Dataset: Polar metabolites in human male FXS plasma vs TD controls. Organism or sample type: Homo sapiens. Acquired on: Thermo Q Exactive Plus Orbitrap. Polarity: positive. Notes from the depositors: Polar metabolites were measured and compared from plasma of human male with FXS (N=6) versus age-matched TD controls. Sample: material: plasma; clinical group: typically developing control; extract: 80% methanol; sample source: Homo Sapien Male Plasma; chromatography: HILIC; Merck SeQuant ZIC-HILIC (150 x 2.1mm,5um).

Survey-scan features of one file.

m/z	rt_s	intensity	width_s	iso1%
119.085	728	8.5e4	20	-
105.045	728	5.7e4	7	-
89.060	728	4.5e4	17	-
980.165	730	7.6e4	22	-
187.144	730	4.5e4	17	-
140.070	731	6.6e4	51	-
140.126	731	5.1e4	23	-
128.954	733	1.6e5	82	-
121.076	733	4.9e4	27	-
128.090	733	4.6e4	16	-
136.076	733	4.5e4	9	-
980.052	734	8.9e4	27	-
161.096	734	5.6e4	49	-
136.097	734	4.4e4	17	-
170.081	735	5.4e4	68	-
156.991	735	5.2e4	19	-
138.091	737	4.7e4	13	-
979.941	738	1.2e5	10	-
119.085	738	9.4e4	22	-
142.106	738	5.9e4	45	-
160.076	740	2.0e5	46	-
124.041	740	1.5e5	35	-
222.112	740	8.2e4	124	-
136.087	740	8.1e4	80	-
129.055	740	5.9e4	54	-
75.056	741	4.9e4	42	-
169.133	743	4.5e4	23	-
250.176	746	9.4e4	45	-
282.202	747	1.7e5	113	-
966.384	747	1.6e5	12	-
363.046	747	1.3e5	30	-
103.123	747	7.7e4	25	-
101.108	749	1.2e5	40	-
130.090	749	8.7e4	13	-
267.112	749	8.4e4	27	-
358.218	749	8.3e4	23	-
94.065	749	7.4e4	90	-
89.071	749	7.1e4	120	-
176.139	749	6.4e4	100	-
239.160	749	6.2e4	168	-
